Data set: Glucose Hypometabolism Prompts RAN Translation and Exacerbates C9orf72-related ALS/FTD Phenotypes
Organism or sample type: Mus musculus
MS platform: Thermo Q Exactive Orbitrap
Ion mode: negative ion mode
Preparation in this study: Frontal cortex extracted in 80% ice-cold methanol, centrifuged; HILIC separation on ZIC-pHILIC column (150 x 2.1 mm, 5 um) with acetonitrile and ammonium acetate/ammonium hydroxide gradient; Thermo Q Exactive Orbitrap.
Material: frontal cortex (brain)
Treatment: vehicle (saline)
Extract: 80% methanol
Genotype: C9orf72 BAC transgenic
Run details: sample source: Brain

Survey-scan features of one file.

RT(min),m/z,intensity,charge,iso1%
9.19,145.025,1.7e4,-,-
9.21,209.066,3.5e4,-,-
9.21,292.050,2.8e4,-,-
9.21,226.801,2.0e4,-,-
9.21,117.039,1.7e4,-,-
9.21,201.088,1.4e4,-,-
9.21,212.835,1.4e4,-,-
9.23,127.076,5.2e4,-,-
9.23,217.836,2.7e4,-,-
9.23,245.043,2.4e4,-,-
9.23,262.769,2.0e4,-,-
9.23,346.974,1.7e4,-,-
9.23,214.833,1.6e4,-,-
9.23,335.902,1.4e4,-,-
9.25,378.847,2.3e4,-,-
9.25,418.901,2.1e4,-,-
9.25,250.986,2.1e4,-,-
9.25,155.947,1.8e4,-,-
9.25,366.886,1.7e4,-,-
9.25,144.045,1.4e4,-,-
9.27,318.932,1.3e5,-,-
9.27,267.072,6.0e4,-,-
9.27,300.921,3.8e4,-,-
9.27,234.921,3.5e4,-,-
9.27,363.093,2.3e4,-,-
9.27,391.908,2.0e4,-,-
9.27,337.898,1.5e4,-,-
9.27,177.019,1.3e4,-,-
9.30,122.025,1.5e5,-,-
9.30,292.946,9.4e4,-,-
9.30,300.870,7.4e4,-,-
9.30,246.981,5.2e4,-,-
9.30,328.964,5.0e4,-,-
9.30,188.905,3.5e4,-,-
9.30,311.901,2.4e4,-,-
9.30,172.830,2.1e4,-,-
9.30,154.995,1.8e4,-,-
9.32,147.946,5.9e4,-,-
9.32,215.837,5.2e4,-,-
9.32,340.924,3.5e4,-,-
9.32,243.027,3.4e4,-,-
9.32,258.921,3.1e4,-,-
9.32,141.011,3.1e4,-,-
9.32,130.957,2.8e4,-,-
9.32,211.931,2.8e4,-,-
9.32,224.803,2.4e4,-,-
9.32,198.954,1.7e4,-,-
9.34,228.000,1.0e5,-,-
9.34,209.934,7.1e4,-,-
9.34,336.898,5.1e4,-,-
9.34,205.083,4.7e4,-,-
9.34,254.961,4.3e4,-,-
9.34,287.911,3.5e4,-,-
9.34,214.968,2.2e4,-,-
9.34,370.868,2.1e4,-,-
9.34,204.970,1.9e4,-,-
9.34,178.972,1.7e4,-,-
9.34,124.051,1.6e4,-,-
9.34,262.955,1.5e4,-,-
9.34,272.944,1.5e4,-,-
9.34,133.041,1.4e4,-,-
9.36,194.906,1.6e5,-,-
9.36,310.902,1.1e5,-,-
9.36,288.909,9.9e4,-,-
9.36,233.978,7.5e4,-,-
9.36,383.046,6.3e4,-,-
9.36,234.976,5.2e4,-,-
9.36,272.883,5.2e4,-,-
9.36,292.891,4.7e4,-,-
9.36,238.050,4.4e4,-,-
9.36,276.931,3.6e4,-,-
9.36,364.889,3.4e4,-,-
9.36,362.969,2.2e4,-,-
9.36,155.008,1.9e4,-,-
9.36,212.928,1.9e4,-,-
9.36,312.899,1.7e4,-,-
9.36,246.041,1.7e4,-,-
9.38,440.947,5.7e4,-,-
9.38,233.924,5.5e4,-,-
9.38,364.984,4.6e4,-,-
9.38,381.030,4.3e4,-,-
9.38,253.093,2.6e4,-,-
9.38,310.956,2.1e4,-,-
9.38,268.901,2.0e4,-,-
9.41,174.954,1.7e5,-,-
9.41,404.938,1.2e5,1,15
9.41,161.009,1.1e5,-,-
9.41,234.999,4.5e4,-,-
9.41,442.962,4.1e4,-,-
9.41,382.995,2.6e4,-,-
9.41,447.971,2.6e4,-,-
9.41,317.002,2.3e4,-,-
9.43,154.947,1.9e5,-,-
9.43,327.012,6.3e4,-,-
9.43,89.027,4.3e4,-,-
9.43,327.960,3.9e4,-,-
9.43,229.997,3.7e4,-,-
9.43,401.057,3.0e4,-,-
9.43,165.030,2.5e4,-,-
9.43,369.993,2.5e4,-,-
9.43,259.130,1.7e4,-,-
9.43,223.039,1.7e4,-,-
9.43,100.012,1.5e4,-,-
9.43,166.014,1.4e4,-,-
9.45,333.059,1.0e5,-,-
9.45,393.080,8.4e4,-,-
9.45,390.981,6.2e4,-,-
9.45,305.081,4.6e4,-,-
9.45,277.051,4.3e4,-,-
9.45,480.122,2.1e4,-,-
9.45,229.071,1.7e4,-,-
9.45,97.029,1.5e4,-,-
9.45,176.035,1.5e4,-,-
9.47,275.054,1.4e5,-,-
9.47,217.083,1.0e5,-,-
9.47,398.119,8.3e4,-,-
9.47,338.004,4.6e4,-,-
9.47,139.007,4.3e4,-,-
9.47,241.094,4.3e4,-,-
9.47,83.014,4.0e4,-,-
9.47,302.000,2.6e4,-,-
9.47,135.050,2.2e4,-,-
9.47,279.098,2.0e4,-,-
9.47,338.098,1.8e4,-,-
9.47,141.092,1.6e4,-,-
9.47,189.031,1.4e4,-,-
9.47,154.026,1.4e4,-,-
9.49,149.045,1.4e5,-,-
9.49,71.014,1.3e5,-,-
9.49,164.039,1.2e5,-,-
9.49,175.072,9.9e4,-,-
9.49,302.073,8.7e4,-,-
9.49,221.066,7.7e4,-,-
9.49,469.168,6.3e4,-,-
9.49,130.014,5.9e4,-,-
9.49,421.028,5.9e4,-,-
9.49,253.009,4.9e4,-,-
9.49,344.102,4.1e4,-,-
9.49,308.099,3.8e4,-,-
9.49,237.008,3.2e4,-,-
9.49,312.130,2.6e4,-,-
9.49,172.061,2.2e4,-,-
9.49,157.014,2.1e4,-,-
9.49,305.995,2.1e4,-,-
9.49,270.046,2.1e4,-,-
9.49,116.043,1.7e4,-,-
9.49,132.038,1.5e4,-,-
9.51,161.045,1.9e5,-,-
9.51,253.031,7.5e4,-,-
9.51,145.062,7.0e4,-,-
9.51,573.219,5.2e4,-,-
9.51,324.057,4.9e4,-,-
9.51,232.094,4.6e4,-,-
9.51,318.096,4.0e4,-,-
9.51,349.161,3.8e4,-,-
9.51,320.062,3.8e4,-,-
9.51,784.149,3.3e4,-,-
9.51,203.104,2.1e4,-,-
9.51,172.025,2.0e4,-,-
9.51,250.057,1.9e4,-,-
9.51,118.041,1.4e4,-,-
9.53,294.069,5.6e4,-,-
9.53,644.267,5.6e4,-,-
9.53,171.006,4.4e4,-,-
9.53,353.072,3.0e4,-,-
9.53,419.178,2.6e4,-,-
9.53,205.071,1.9e4,-,-
9.53,118.014,1.7e4,-,-
9.55,540.216,8.2e4,-,-
9.55,370.146,7.3e4,-,-
9.55,302.101,7.0e4,-,-
9.55,671.285,6.1e4,-,-
9.55,775.337,4.4e4,-,-
9.55,208.082,3.9e4,-,-
9.55,427.126,3.3e4,-,-
9.55,152.072,2.7e4,-,-
9.55,139.040,2.0e4,-,-
9.55,361.125,1.9e4,-,-
9.55,111.045,1.8e4,-,-
9.55,217.071,1.6e4,-,-
9.55,163.061,1.6e4,-,-
9.57,122.025,1.5e5,-,-
9.57,649.303,1.4e5,1,26
9.57,292.072,1.1e5,-,-
9.57,780.372,5.2e4,-,-
9.57,157.025,3.6e4,-,-
9.57,183.024,3.2e4,-,-
9.57,177.034,3.0e4,-,-
9.59,343.050,2.0e5,-,-
9.59,169.098,1.7e5,-,-
9.59,518.234,5.8e4,-,-
9.59,342.054,4.6e4,-,-
9.59,911.442,4.4e4,-,-
9.59,215.039,3.6e4,-,-
9.59,150.019,2.8e4,-,-
9.59,306.046,2.7e4,-,-
9.59,185.045,2.4e4,-,-
9.59,99.045,2.3e4,-,-
9.59,215.056,2.0e4,-,-
9.59,162.041,1.8e4,-,-
9.59,180.030,1.8e4,-,-
9.59,228.030,1.7e4,-,-
9.61,130.070,5.3e4,-,-
9.61,128.039,3.8e4,-,-
9.61,245.043,2.8e4,-,-
9.61,338.120,2.4e4,-,-
9.61,159.077,2.4e4,-,-
9.61,144.038,2.3e4,-,-
9.61,291.027,2.1e4,-,-
9.61,203.056,1.8e4,-,-
9.63,226.050,7.5e4,-,-
9.63,125.024,6.3e4,-,-
9.63,125.900,6.2e4,-,-
9.63,297.108,5.1e4,-,-
9.63,128.040,2.9e4,-,-
9.63,127.897,2.8e4,-,-
9.63,209.989,2.7e4,-,-
9.63,213.026,2.4e4,-,-
9.63,119.069,2.4e4,-,-
9.63,414.183,1.9e4,-,-
9.65,166.039,1.5e5,-,-
9.65,185.118,2.1e4,-,-
9.65,224.034,1.7e4,-,-
9.67,785.408,1.6e5,1,31
9.67,523.270,1.3e5,1,19
9.67,152.044,1.3e5,-,-
9.67,288.051,7.4e4,-,-
9.67,168.036,4.8e4,-,-
9.67,304.981,4.5e4,-,-
9.67,321.105,3.8e4,-,-
9.67,262.128,3.7e4,-,-
9.67,359.099,3.5e4,-,-
9.67,97.028,3.4e4,-,-
9.67,215.092,2.6e4,-,-
9.67,172.098,2.1e4,-,-
9.69,130.023,1.7e5,-,-
9.69,88.043,1.0e5,-,-
9.69,282.033,8.3e4,-,-
9.69,299.087,8.1e4,-,-
9.69,293.997,6.6e4,-,-
9.69,916.478,5.4e4,1,35
9.69,322.089,5.2e4,-,-
9.69,285.083,4.4e4,-,-
9.69,238.108,2.3e4,-,-
9.69,154.026,1.9e4,-,-
9.69,157.014,1.7e4,-,-
9.71,253.130,2.0e5,1,16
9.71,187.097,1.8e5,1,12
9.71,210.983,1.2e5,-,-
9.71,211.083,1.2e5,-,-
9.71,118.918,1.1e5,-,-
9.71,367.105,1.0e5,-,-
9.71,130.102,9.7e4,-,-
9.71,676.322,8.4e4,1,28
9.71,110.036,7.3e4,-,-
9.71,341.150,6.7e4,-,-
9.71,88.063,6.3e4,-,-
9.71,360.010,6.3e4,-,-
9.71,279.035,5.3e4,-,-
9.71,228.039,5.2e4,-,-
9.71,143.046,4.8e4,-,-
9.71,202.083,4.7e4,-,-
9.71,188.020,4.7e4,-,-
9.71,273.120,4.4e4,-,-
9.71,125.047,3.7e4,-,-
9.71,228.064,3.6e4,-,-
9.71,366.109,2.7e4,-,-
9.71,286.970,2.6e4,-,-
9.71,272.074,2.6e4,-,-
9.71,129.859,2.5e4,-,-
9.71,128.030,2.4e4,-,-
9.71,227.201,2.2e4,-,-
9.71,130.266,2.1e4,-,-
9.71,433.193,1.9e4,-,-
9.71,152.002,1.6e4,-,-
9.73,112.988,1.9e5,-,-
9.73,211.039,1.2e5,-,-
9.73,108.020,9.1e4,-,-
9.73,297.046,4.9e4,-,-
9.73,134.865,4.6e4,-,-
9.73,215.115,4.4e4,-,-
9.73,430.147,3.1e4,-,-
9.73,170.082,3.0e4,-,-
9.73,158.126,2.9e4,-,-
9.73,313.004,2.6e4,-,-
9.73,359.150,2.6e4,-,-
9.73,142.014,2.4e4,-,-
9.73,138.031,2.4e4,-,-
9.73,284.110,2.1e4,-,-
9.73,136.863,2.1e4,-,-
9.73,129.030,1.9e4,-,-
9.75,174.012,7.2e4,-,-
9.75,545.252,7.1e4,-,-
9.75,248.071,4.6e4,-,-
9.75,190.072,3.5e4,-,-
9.75,166.062,3.5e4,-,-
9.75,118.045,3.2e4,-,-
9.75,144.002,3.1e4,-,-
9.75,807.390,2.7e4,-,-
9.75,214.044,2.4e4,-,-
9.75,155.008,2.1e4,-,-
9.77,125.018,1.6e5,-,-
9.77,436.165,1.2e5,-,-
9.77,132.868,5.8e4,-,-
9.77,118.017,5.3e4,-,-
9.77,698.303,2.9e4,-,-
9.77,122.072,2.8e4,-,-
9.77,278.984,2.5e4,-,-
9.77,124.051,2.2e4,-,-
9.77,452.139,2.2e4,-,-
9.77,163.015,2.1e4,-,-
9.77,169.007,1.9e4,-,-
9.77,162.031,1.7e4,-,-
9.79,208.039,1.5e5,-,-
9.79,228.081,1.1e5,-,-
9.79,214.039,9.0e4,-,-
9.79,237.124,7.4e4,-,-
9.79,238.050,3.3e4,-,-
9.79,87.020,3.2e4,-,-
9.79,220.082,3.2e4,-,-
9.79,227.092,2.5e4,-,-
9.79,96.987,2.3e4,-,-
9.79,318.012,2.3e4,-,-
9.79,87.045,2.3e4,-,-
9.79,199.097,1.7e4,-,-
9.81,309.094,1.6e5,1,14
9.81,161.057,1.3e5,-,-
9.81,72.009,1.1e5,-,-
9.81,276.018,5.5e4,-,-
9.81,589.216,3.7e4,-,-
9.81,330.023,3.7e4,-,-
9.81,302.054,3.6e4,-,-
9.81,119.039,3.6e4,-,-
9.81,567.234,3.3e4,-,-
9.81,358.135,2.9e4,-,-
9.81,112.012,2.5e4,-,-
9.81,184.028,2.3e4,-,-
9.83,189.040,1.3e5,-,-
9.83,113.055,9.9e4,-,-
9.83,378.104,4.5e4,-,-
9.83,119.048,4.4e4,-,-
9.83,141.980,4.2e4,-,-
9.83,365.116,3.8e4,-,-
9.83,228.009,3.7e4,-,-
9.83,300.002,3.5e4,-,-
9.83,268.104,3.4e4,-,-
9.83,335.022,2.9e4,-,-
9.83,138.056,2.6e4,-,-
9.83,169.050,2.1e4,-,-
9.83,169.062,2.1e4,-,-
9.83,203.056,1.7e4,-,-
9.83,97.029,1.7e4,-,-
9.83,128.046,1.5e4,-,-
9.85,290.088,1.4e5,-,-
9.85,228.000,9.5e4,-,-
9.85,212.023,8.0e4,-,-
9.85,98.967,5.3e4,-,-
9.85,150.056,3.1e4,-,-
9.85,201.077,3.0e4,-,-
9.85,162.041,2.4e4,-,-
9.87,293.015,1.9e5,1,21
9.87,271.102,1.8e5,-,-
9.87,313.931,1.6e5,-,-
9.87,294.013,1.5e5,-,-
9.87,137.986,1.3e5,-,-
9.87,283.068,9.4e4,-,-
9.87,122.976,6.4e4,-,-
9.87,236.953,6.2e4,-,-
9.87,237.950,4.4e4,-,-
9.87,245.114,4.0e4,-,-
9.87,86.025,2.9e4,-,-
9.87,314.930,2.9e4,-,-
9.87,100.040,2.6e4,-,-
9.87,141.056,2.4e4,-,-
9.87,176.056,2.2e4,-,-
9.87,284.044,2.0e4,-,-
9.87,280.067,2.0e4,-,-
9.89,206.030,1.9e5,-,-
9.89,369.993,1.9e5,1,14
9.89,262.005,7.8e4,-,-
9.89,390.981,7.7e4,-,-
9.89,209.934,6.9e4,-,-
9.89,166.018,6.7e4,-,-
9.89,139.007,4.6e4,-,-
9.89,118.018,4.3e4,-,-
9.89,302.000,3.7e4,-,-
9.89,424.153,3.0e4,-,-
9.89,202.026,2.5e4,-,-
9.89,328.078,2.3e4,-,-
9.89,168.066,2.1e4,-,-
9.89,128.072,2.0e4,-,-
9.91,328.027,1.7e5,1,12
9.91,334.125,9.1e4,-,-
9.91,259.091,6.8e4,-,-
9.91,351.982,4.5e4,-,-
9.91,311.109,3.6e4,-,-
9.91,135.022,3.2e4,-,-
9.91,211.931,2.7e4,-,-
9.91,353.105,2.6e4,-,-
9.91,155.008,2.3e4,-,-
